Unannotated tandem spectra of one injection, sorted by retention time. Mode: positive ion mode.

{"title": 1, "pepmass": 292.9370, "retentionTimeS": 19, "Mz": [278.0969,255.0046,218.0780,191.0245,201.0431,246.1063,275.0797,200.0718,207.9738,254.0906,254.9648,276.0947,200.9817,214.1040,232.0943,214.1179,278.0115,210.9750,264.1174,262.1047,204.0964,251.9912], "I": [100,74,67,56,55,51,49,46,44,41,38,37,35,34,34,33,32,31,30,29,28,28]}

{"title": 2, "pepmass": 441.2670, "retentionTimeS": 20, "Mz": [402.0231,345.9987,299.9940,403.0360,314.0062,338.0102,199.9823,287.9902,322.0099,400.0327,217.0305,272.0038,290.0128,239.9361,425.0111,310.0272,366.0016,312.0140,317.9834,263.9774,342.0146,277.0125], "I": [100,38,24,17,15,14,8,8,8,7,6,6,6,6,6,5,5,5,5,5,5,5]}

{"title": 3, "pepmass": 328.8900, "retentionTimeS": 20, "Mz": [299.0634,157.9682,291.0027,192.9764,313.1420,296.1229,172.8623,246.8688,227.9775,256.8659,202.9823,247.9903,195.9238,254.8624,251.8892,268.9821,246.8488,184.9871,252.8790,312.0793,221.9613,275.9850], "I": [100,97,89,88,81,79,78,77,77,67,64,61,58,57,56,56,53,52,52,51,51,50]}

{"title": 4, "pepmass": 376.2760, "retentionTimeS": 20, "Mz": [335.1664,336.1666,337.1812,257.8854,253.0899,256.0054,174.9846,283.2413,338.1805,271.0753,330.0195,217.9808,347.9933,337.9831,245.0122,143.9905,290.9938,372.7840,360.1103,334.0100,334.1516,256.9825], "I": [100,33,23,12,11,11,11,9,8,7,7,7,7,7,7,7,6,6,6,6,6,6]}

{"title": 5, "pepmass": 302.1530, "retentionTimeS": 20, "Mz": [102.0925,123.1148,229.9928,202.1117,286.1072,216.9770,230.9657,285.0921,259.9974,262.0698,218.9946,263.9691,103.0929,145.1022,230.9884,238.9035,268.9802,128.1032,262.9880,216.9930,194.9946,162.0873], "I": [100,64,22,21,20,20,19,17,16,16,16,15,14,13,13,13,13,13,13,13,12,12]}

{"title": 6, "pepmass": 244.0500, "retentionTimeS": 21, "Mz": [206.0121,157.0073,205.9904,230.0990,151.0852,193.0413,200.9884,126.0240,164.9627,230.0801,181.0475,200.0762,204.0649,201.9918,202.0267,159.1142,237.0567,228.0931,184.1026,205.1192,144.0799,164.9795], "I": [100,86,85,81,75,74,74,64,62,61,60,60,57,56,53,53,51,49,48,48,48,48]}

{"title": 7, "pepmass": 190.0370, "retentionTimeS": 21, "Mz": [86.0641,120.0851,162.0899,147.0685,136.0747,109.9695,149.0658,150.9716,176.0716,148.0808,161.0749,164.0681,108.0454,164.9835,134.0648,149.9937,149.0406,109.0723,138.0334,175.1515,115.0018,147.1433], "I": [100,70,69,65,59,56,50,45,44,43,43,38,36,36,32,32,31,30,30,30,30,28]}

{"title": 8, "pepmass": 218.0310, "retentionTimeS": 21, "Mz": [201.0459,184.9555,95.9782,141.0068,159.0213,202.0514,136.9686,201.1027,134.9564,192.1031,202.0821,200.0688,136.0702,176.1119,202.0945,176.0693,203.1493,181.0106,181.0014,178.0493,186.9709,179.9693], "I": [100,79,70,64,53,48,44,42,40,40,37,33,32,31,30,29,28,27,26,26,25,23]}

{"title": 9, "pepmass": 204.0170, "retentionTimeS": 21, "Mz": [188.0693,186.0576,187.0837,160.0783,160.9854,170.9332,188.0796,190.0801,165.9748,98.9559,153.0105,120.9730,188.1059,136.0753,189.0636,191.0547,129.0719,188.0567,132.0480,72.9422,164.0014,139.9799], "I": [100,62,46,38,31,25,24,24,22,22,21,20,19,18,18,17,17,16,16,16,15,14]}

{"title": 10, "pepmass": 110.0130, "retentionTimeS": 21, "Mz": [94.0278,82.0632,95.0376], "I": [100,99,23]}

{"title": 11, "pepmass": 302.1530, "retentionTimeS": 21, "Mz": [229.9770,102.0911,172.8627,219.9743,243.0008,201.8596,284.0929,95.0513,160.9562,263.0269,220.9720,153.9695,198.9622,150.9729,285.1055,265.0873,264.9828,261.1361,264.0071,261.0795,197.9944,288.0862], "I": [100,76,75,47,45,44,43,43,43,43,42,42,41,40,39,38,38,37,37,37,36,35]}

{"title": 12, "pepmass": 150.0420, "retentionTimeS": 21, "Mz": [134.0616,136.0345,108.0425,122.0555,122.0623,124.0375,125.0515,111.9658,124.0244,119.0368,135.0644,123.0676,121.0633,133.0737,92.0440,135.0278,121.0731,112.0461,132.0612,126.0545,130.0066,121.0325], "I": [100,98,60,53,53,35,35,33,28,25,24,24,23,20,19,19,18,15,14,14,13,12]}

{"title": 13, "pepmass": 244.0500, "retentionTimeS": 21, "Mz": [182.9700,204.9976,164.9613,206.9952,174.9704,171.9488,108.0063,166.0093,201.8647,110.0144,120.0512,137.9647,161.9276,205.1312,159.9558,114.9414,119.0876,161.0102,206.9214,144.9981,163.9599,136.0628], "I": [100,95,95,61,55,46,46,44,44,43,43,42,39,37,36,36,36,36,35,34,34,33]}

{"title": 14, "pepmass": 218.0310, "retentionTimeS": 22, "Mz": [201.0475,184.9535,134.9586,201.0621,202.0475,141.0080,178.9435,135.0023,146.0627,154.9431,111.0408,201.0365,202.9628,122.9718,176.0954,151.0104,172.9522,131.0110,154.9762,155.0013,96.9603,179.9736], "I": [100,93,54,46,38,37,36,34,33,31,28,27,27,25,24,21,21,19,19,19,17,17]}

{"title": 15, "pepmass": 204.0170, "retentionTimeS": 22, "Mz": [165.9897,143.0638,190.0829,170.9365,97.9701,149.9664,124.9701,188.9504,124.9610,121.9932,142.9059,138.9118,187.0859,135.9588,120.9773,176.0719,161.9994,166.9602,136.0289,156.9166,175.0411,144.0404], "I": [100,98,90,87,74,72,64,61,61,57,55,53,53,49,49,47,45,45,40,40,40,39]}

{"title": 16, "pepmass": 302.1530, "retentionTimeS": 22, "Mz": [102.0926,262.9909,217.8620,260.0052,265.1013,172.8589,218.8722,184.0016,173.8729,257.2201,201.8800,157.9683,263.0193,215.9637,216.9812,259.0610,179.9671,199.9797,219.1293,172.8696,137.9790,113.9359], "I": [100,96,92,89,71,60,57,49,45,42,41,40,38,36,34,34,31,30,30,28,28,27]}

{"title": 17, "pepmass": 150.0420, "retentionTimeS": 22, "Mz": [122.0601,150.0409,134.0549,110.0301,121.0299,148.0410,123.0703,137.0449,111.9688,133.0249,135.0504,136.0354,125.0633,136.0172,70.9477,124.1099,108.0521,135.0681,123.0886,109.9909,119.0496,80.0280], "I": [100,74,40,35,32,27,25,23,20,19,18,18,17,16,15,14,11,11,11,9,9,8]}

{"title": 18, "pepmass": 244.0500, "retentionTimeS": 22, "Mz": [164.9630,149.1355,95.0465,93.0693,179.0180,126.9917,188.9018,186.1138,158.9705,141.0224,160.9763,203.0170,166.9746,143.9508,187.0948,186.0151,226.0609,164.0089,192.9765,184.9827,147.9010,202.0707], "I": [100,87,84,77,70,67,67,60,57,55,53,52,47,46,43,42,41,40,39,39,38,38]}

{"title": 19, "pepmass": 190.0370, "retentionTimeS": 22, "Mz": [124.9675,162.0544,108.0449,176.0706,121.0058,148.0682,178.0589,152.0663,146.9713,148.0122,147.0597,148.9929,124.0475,172.9538,133.0991,119.0898,150.9731,151.0979,153.0076,81.0308,99.9632,152.9699], "I": [100,91,75,67,53,49,45,42,39,39,37,37,36,35,34,32,32,31,29,28,28,28]}

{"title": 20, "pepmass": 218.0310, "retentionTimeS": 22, "Mz": [201.0477,136.9667,156.9269,141.0134,181.0035,95.9744,162.0943,156.0357,159.0210,179.9743,127.9557,180.9780,201.0679,213.0041,137.9714,202.0555,164.1062,184.9516,77.0379,179.0187,178.9941,183.9493], "I": [100,51,44,40,35,32,28,28,25,24,23,22,21,20,20,19,19,19,18,18,16,16]}

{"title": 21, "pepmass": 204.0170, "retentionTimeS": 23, "Mz": [170.9407,156.9234,83.9428,122.9739,122.9506,188.0733,168.9211,160.0797,158.0636,163.9698,188.0853,160.0240,166.9703,180.0089,131.9227,186.0527,109.1057,162.0520,154.9424,165.0080,120.9778,162.0889], "I": [100,91,53,53,52,41,39,38,38,37,36,36,33,33,33,32,31,29,28,28,27,26]}

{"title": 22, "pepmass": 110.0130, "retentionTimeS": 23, "Mz": [83.0472,82.0605,82.0668], "I": [100,56,32]}

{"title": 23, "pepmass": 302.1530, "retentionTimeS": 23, "Mz": [172.8612,199.9768,208.8851,217.8644,103.0949,261.9853,154.9820,264.9867,145.9664,246.0092,166.9709,258.0258,216.9802,263.8646,218.9824,85.0301,173.8646,276.8898,285.1057,288.0905,246.9766,287.1523], "I": [100,60,48,47,36,35,27,24,23,22,22,22,21,20,19,18,18,18,18,18,18,17]}

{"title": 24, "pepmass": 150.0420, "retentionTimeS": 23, "Mz": [111.9667,108.0433,106.0303,110.0201,55.9347,124.0745,136.0425,122.0594,111.9795,133.0033,121.0352,139.0571,107.0554,124.0357,134.9917], "I": [100,28,28,21,18,17,16,15,14,12,10,10,10,9,7]}

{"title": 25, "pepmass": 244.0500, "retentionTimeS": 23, "Mz": [188.9059,164.9612,81.0710,139.9852,107.0830,151.9610,177.1594,211.0504,189.9584,132.9198,80.1042,158.0118,203.1776,183.9774,168.9931,182.9738,205.1249,184.9922,206.9791,238.8913,147.1195,152.9684], "I": [100,98,90,81,75,72,64,60,59,56,56,54,48,44,40,39,39,39,38,38,37,37]}

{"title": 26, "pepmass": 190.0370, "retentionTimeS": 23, "Mz": [146.0979,150.9673,146.0629,146.9736,175.0764,109.9467,68.9454,93.0156,129.0684,175.1061,147.1268,153.9940,151.9706,178.0356,126.9795,170.9426,148.9793,148.9942,174.8967,100.9725,121.1021,130.9740], "I": [100,84,68,58,46,43,42,42,42,39,37,36,32,30,30,29,27,27,27,25,25,24]}

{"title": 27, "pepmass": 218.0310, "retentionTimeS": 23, "Mz": [201.0453,141.0087,184.9556,189.0568,181.0002,178.9659,139.9617,159.0223,83.0453,154.9393,156.9980,189.1296,170.9393,176.0652,135.0047,100.0352,137.9606,136.0194,174.0517,108.0435,138.9677,119.0461], "I": [100,40,40,32,28,26,22,18,17,17,17,15,14,14,13,13,13,12,12,11,11,11]}

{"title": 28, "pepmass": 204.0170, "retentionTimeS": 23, "Mz": [140.9292,188.9495,165.9814,170.9342,108.9345,138.9109,188.0732,123.9619,186.0557,190.0885,156.9268,97.9691,163.9798,164.9050,145.0977,163.0005,172.9841,162.0888,161.9997,122.9804,124.8984,146.8954], "I": [100,84,76,61,58,55,52,49,47,47,39,38,37,35,34,29,28,27,27,27,26,26]}

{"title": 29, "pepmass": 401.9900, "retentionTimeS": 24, "Mz": [197.9925,58.9392,323.1620,223.0026,354.8322,271.9457,273.9490,97.0692,272.8805,128.9977,301.9650,360.0245,280.9327,284.7730,336.8076,272.0047,233.1397,235.1726,298.0266,194.1954,371.3999,255.9966], "I": [100,74,62,60,56,55,50,47,47,46,44,44,41,41,41,40,40,39,39,39,39,38]}

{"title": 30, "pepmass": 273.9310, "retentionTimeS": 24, "Mz": [235.1701,189.9408,189.0420,193.9652,181.9848,165.0307,245.9858,171.8031,234.9985,233.9334,195.9178,183.9705,212.9752,231.9404,160.9631,201.0518,164.0003,259.2047,158.9163,258.1223,127.0159,148.9651], "I": [100,79,67,66,61,52,46,44,43,42,39,39,39,38,38,36,34,34,33,33,33,33]}

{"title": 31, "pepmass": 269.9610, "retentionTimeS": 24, "Mz": [229.1057,228.9839,183.9958,155.9795,140.8695,251.0467,184.9896,110.9723,252.2267,195.9954,180.9588,251.0654,185.0050,186.9383,191.0506,256.1046,254.1272,138.9875,77.0339,154.9864,120.0278,170.8594], "I": [100,78,58,56,55,54,54,51,43,41,34,31,31,30,28,28,27,26,25,25,24,24]}

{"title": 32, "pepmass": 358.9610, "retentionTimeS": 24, "Mz": [259.8892,181.9683,183.9837,207.1219,321.0242,245.9833,246.9785,275.9913,185.9997,270.0226,317.0471,298.0090,248.9845,341.0131,319.1925,272.9878,174.9003,286.0130,244.1928,217.9214,155.9857,230.9938], "I": [100,81,70,69,68,65,60,59,54,53,52,49,48,45,45,44,43,41,41,41,40,36]}

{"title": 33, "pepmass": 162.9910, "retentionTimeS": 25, "Mz": [136.0740,124.0387,133.0305,133.0210,146.0974,135.0394,142.9688,124.9593,134.0567,144.0421,108.0634,79.9498,138.0822,94.9501,95.0502,146.0583,92.9639,143.9754,92.0310,120.0128,83.9251,83.9343], "I": [100,72,41,37,36,34,32,29,27,26,25,19,19,17,17,15,14,13,11,11,10,9]}

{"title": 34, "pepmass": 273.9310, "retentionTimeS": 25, "Mz": [97.0708,210.9782,258.9825,235.1608,163.0411,233.0162,218.1601,258.0232,142.9736,156.9911,173.8698,194.9741,129.8736,228.9771,173.9689,235.1774,208.9933,168.9634,172.8605,195.9892,232.0273,196.1126], "I": [100,78,67,61,56,52,52,49,48,47,47,44,43,39,38,37,37,34,33,32,30,29]}

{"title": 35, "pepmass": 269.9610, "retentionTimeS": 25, "Mz": [228.9801,182.9798,228.0170,140.9615,168.9573,232.0121,184.9968,254.1565,168.9719,183.9759,252.0426,229.9779,194.0420,173.0146,156.9713,169.9894,114.9513,182.8647,186.9835,230.0445,230.8686,253.9420], "I": [100,93,77,71,70,63,60,56,55,44,43,40,39,38,37,36,35,34,33,33,33,33]}

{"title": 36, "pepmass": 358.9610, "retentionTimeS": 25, "Mz": [290.0096,319.1903,242.9209,341.0209,318.0047,198.9730,261.1099,321.0223,273.0108,163.9681,310.0607,188.9904,253.0103,320.0267,344.0832,232.9791,319.0508,117.0526,236.1623,287.9955,272.9932,184.9897], "I": [100,67,63,57,56,56,53,48,47,46,46,45,43,42,42,42,42,41,41,41,39,39]}

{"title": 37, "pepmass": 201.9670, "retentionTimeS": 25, "Mz": [170.9373,97.0461,97.9689,188.9473,188.0755,186.1016,109.0455,141.0736,146.0964,168.9204,186.0079,182.9784,152.0209,185.1342,115.9809,122.9566,138.9123,174.0496,98.9688,130.0635,183.0858,184.0153], "I": [100,76,57,52,34,28,28,27,27,27,27,26,24,23,22,21,21,20,20,20,20,20]}

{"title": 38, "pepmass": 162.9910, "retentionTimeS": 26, "Mz": [136.0731,124.0388,148.0498,133.0257,124.9597,92.0264,149.0824,123.0652,146.0605,144.0457,148.0744,119.0715,83.9329,92.0476,124.0859,149.0441,135.0692,130.0713,135.0535,111.0211,89.0444,110.9819], "I": [100,78,55,55,43,42,42,39,33,32,30,28,28,27,26,22,21,18,18,15,15,15]}

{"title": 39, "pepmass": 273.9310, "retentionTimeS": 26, "Mz": [140.9693,235.1682,193.9843,233.0119,256.0983,235.0154,189.9513,203.0163,243.1104,138.0554,173.9619,81.0343,230.1205,235.0443,173.8890,211.9683,239.0268,236.9978,160.9847,176.0451,204.1090,233.9507], "I": [100,98,93,88,68,59,59,56,47,46,46,46,44,43,38,38,38,34,34,33,33,33]}

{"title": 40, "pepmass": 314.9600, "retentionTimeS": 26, "Mz": [186.8816,179.9528,271.0201,245.0043,197.0174,296.0679,157.9806,140.9638,277.0250,183.9608,209.9665,236.8685,275.0044,85.0284,228.9821,222.0454,232.9994,247.8808,218.0511,298.8094,298.0699,237.9205], "I": [100,83,67,66,63,60,60,55,54,50,48,48,47,46,46,44,42,42,40,39,39,38]}

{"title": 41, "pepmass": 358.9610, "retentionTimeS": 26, "Mz": [342.0052,316.9896,317.9826,240.9803,175.1177,318.0060,303.2225,195.9882,255.9810,187.9786,339.9058,245.2033,329.0218,158.0043,332.1090,226.0075,313.1391,174.1141,170.9880,341.2065,160.9866,277.9822], "I": [100,79,71,65,58,52,51,50,47,44,44,43,43,42,41,41,41,39,39,37,37,37]}

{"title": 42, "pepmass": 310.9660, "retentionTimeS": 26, "Mz": [225.0040,212.9819,229.9798,273.0053,271.9964,218.0113,212.9598,213.8634,168.9844,254.9976,84.0426,230.9794,249.9833,136.0696,294.0924,181.0026,269.0160,257.2266,224.0430,227.0101,268.9979,228.8947], "I": [100,91,89,74,70,69,64,63,61,59,58,52,52,51,50,49,48,47,46,46,43,43]}

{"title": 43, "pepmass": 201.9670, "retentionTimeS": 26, "Mz": [141.0763,115.9810,170.9415,188.9520,97.9673,170.9328,122.9523,162.0038,141.9547,186.0487,142.0827,144.9231,113.9642,97.0443,186.0677,156.1083,122.9723,87.9574,142.0298,184.0206,105.0652,141.9673], "I": [100,55,52,49,42,39,38,33,32,31,30,29,28,28,27,27,26,26,24,23,23,22]}

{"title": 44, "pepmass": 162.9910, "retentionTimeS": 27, "Mz": [133.0222,148.0714,149.0502,124.9537,124.0367,125.9618,148.0818,145.0508,136.0740,103.0570,117.0341,108.0504,154.9695,135.0515,63.9452,120.0448,122.9587,147.0567,107.0840,133.0471,139.0415,149.0397], "I": [100,94,93,89,84,82,82,78,69,64,63,61,56,55,55,52,51,49,45,45,45,45]}

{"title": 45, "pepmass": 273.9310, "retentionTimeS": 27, "Mz": [194.9711,235.1687,240.0031,231.0341,102.9948,98.9501,182.9133,96.0096,233.9845,232.9993,216.9399,192.9476,257.1385,231.9816,190.9781,205.0579,236.9877,140.9832,216.1409,183.9736,213.9871,157.9682], "I": [100,78,78,74,69,58,57,53,51,50,46,44,44,42,42,41,39,38,37,36,36,35]}

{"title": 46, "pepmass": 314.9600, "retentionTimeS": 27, "Mz": [186.8771,274.9893,275.0723,187.8864,227.0078,258.8633,277.0228,214.0050,273.9919,227.9746,229.0007,228.0045,266.9909,271.0161,157.9707,198.0077,293.2169,232.9861,275.9662,227.0495,155.9745,214.9619], "I": [100,75,65,58,55,46,42,42,42,41,40,40,37,34,30,30,30,29,29,28,28,27]}

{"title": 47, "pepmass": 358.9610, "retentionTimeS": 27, "Mz": [319.0018,200.9848,301.8849,174.1124,213.9958,170.9631,260.9410,275.9085,321.0167,261.0011,255.9710,245.9281,341.0112,245.1977,228.9755,321.0349,317.0088,272.8800,271.9504,251.9237,319.2090,313.1928], "I": [100,88,86,73,73,73,71,70,67,66,61,60,57,55,55,52,50,49,48,48,45,44]}

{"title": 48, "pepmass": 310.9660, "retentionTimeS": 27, "Mz": [227.0014,270.9998,269.0837,228.9896,183.9700,180.9793,273.0017,199.9857,253.0884,224.9851,186.9813,252.9638,254.9726,269.0061,229.9638,223.0048,212.9887,294.1223,282.9912,172.9700,244.8873,185.9056], "I": [100,90,85,71,66,56,50,46,45,42,42,42,41,37,37,36,36,35,33,33,32,31]}

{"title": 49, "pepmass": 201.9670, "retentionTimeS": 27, "Mz": [170.9392,102.0917,141.9574,160.0819,186.0589,152.0387,155.9541,161.9976,97.1075,148.9623,123.0254,163.9829,187.0200,114.9480,115.9789,162.0221,188.9491,142.9058,121.0099,199.0460,172.0215,173.0267], "I": [100,66,58,55,54,48,47,47,45,45,45,44,43,42,42,41,40,36,31,31,29,29]}

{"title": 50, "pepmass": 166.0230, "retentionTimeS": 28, "Mz": [149.0448,96.9603,150.0502,128.9533,148.0794,126.9908,96.0415,150.0794,144.9967,128.9442,126.0605,107.0238,124.9687,124.0377,125.9690,124.0509,124.9565,112.9571,126.0501,123.0680,148.1113,94.9637], "I": [100,64,43,24,21,16,14,13,11,9,9,9,9,8,8,8,8,8,7,7,6,6]}

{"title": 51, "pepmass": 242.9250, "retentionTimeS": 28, "Mz": [159.9475,201.9579,81.0354,136.0538,172.9896,200.9877,210.0028,208.0979,202.9650,143.0254,113.9597,181.9733,158.9728,155.9759,156.9973,147.1209,140.9807,224.0766,156.9775,203.0252,140.9629,227.1155], "I": [100,77,73,60,50,42,33,33,31,29,29,28,27,27,27,27,27,26,25,25,25,24]}

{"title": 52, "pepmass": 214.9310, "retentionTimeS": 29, "Mz": [114.9503,133.9269,131.9307,132.9598,177.1104,131.9521,141.0133,129.9940,184.9361,184.9542,199.0122,201.0449,173.9888,173.9622,116.9324,170.9800,175.0274,134.9959,155.0863,172.9739,198.0377,126.1240], "I": [100,73,71,67,49,47,40,39,39,38,35,35,33,31,29,27,24,23,21,20,20,19]}

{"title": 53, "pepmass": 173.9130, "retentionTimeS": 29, "Mz": [113.9614,128.9823,136.0793,147.0629,130.0657,126.9095,156.9225,72.9373,149.1002,159.0648,114.9482,150.0969,135.9716,172.1140,97.9781,131.9718,133.0388,124.8965,150.9418,97.9617,157.0649,96.9629], "I": [100,78,72,67,65,60,60,56,48,45,44,44,41,41,39,34,32,32,30,30,29,28]}

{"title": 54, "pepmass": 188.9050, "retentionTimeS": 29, "Mz": [149.0217,120.0371,162.0917,146.9740,151.9789,154.9072,142.9054,172.0343,170.9388,156.9219,140.9236,157.0159,164.1108,120.9742,173.1342,121.0307,101.0091,113.9433,130.0331,146.0638,147.1790,96.9571], "I": [100,45,44,40,38,38,33,33,31,30,28,27,25,23,23,22,21,19,19,19,19,18]}

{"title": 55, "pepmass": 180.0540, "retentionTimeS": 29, "Mz": [97.9688,141.9592,113.9643,98.9628,95.9709,56.9415,100.9570,164.0699,139.9853,100.9349,163.0393], "I": [100,33,12,9,5,4,4,4,4,3,2]}

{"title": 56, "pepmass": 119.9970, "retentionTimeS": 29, "Mz": [109.0537,96.0427,92.0621,104.0476,93.0597,80.0480,94.0663], "I": [100,96,84,40,38,28,16]}

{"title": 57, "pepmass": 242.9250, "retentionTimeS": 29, "Mz": [186.0732,159.9448,122.0578,202.9648,150.0533,182.9845,155.9831,135.1109,183.9691,154.9937,224.0941,111.9835,145.9647,198.9808,181.0977,178.0528,155.9728,182.9604,205.0197,225.0608,93.0663,138.9825], "I": [100,92,90,80,80,78,70,68,65,65,64,63,60,59,57,56,47,43,41,41,40,40]}

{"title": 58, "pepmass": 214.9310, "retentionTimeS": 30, "Mz": [201.0500,129.9932,141.0090,133.9280,131.9510,132.9576,114.9465,131.9362,160.0556,175.0247,155.9734,173.9816,97.9709,173.9618,134.9930,155.9471,150.9635,140.9604,199.0153,90.9013,173.9389,128.9641], "I": [100,76,52,37,36,33,33,33,28,27,26,24,23,22,22,21,20,20,20,19,19,18]}

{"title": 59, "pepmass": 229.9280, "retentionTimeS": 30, "Mz": [214.0912,158.9693,212.0778,148.9809,161.9920,215.1250,191.0626,184.9962,128.9640,141.9646,189.9375,170.9714,144.0095,170.0313,202.0774,88.9704,188.0029,213.0977,100.9869,191.1246,188.9501,158.9372], "I": [100,75,69,69,69,68,66,65,65,64,60,59,55,52,51,50,47,47,46,43,43,41]}

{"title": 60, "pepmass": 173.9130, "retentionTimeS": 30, "Mz": [113.9629,154.9082,158.0491,154.9877,135.9270,159.0934,91.0548,114.9541,97.9712,114.9459,113.0162,131.9290,132.0676,159.0738,148.1093,96.9650,159.0582,116.9780,135.0906,128.0632,134.0638,98.9778], "I": [100,92,74,68,51,49,47,46,38,38,37,35,34,32,32,31,31,30,29,28,26,26]}

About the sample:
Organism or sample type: Lecanicillium psalliotae
Instrument: Xevo TQ MS
Strain: H35
Medium: coffee
Title: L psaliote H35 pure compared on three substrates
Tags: Hyperparasite fungi
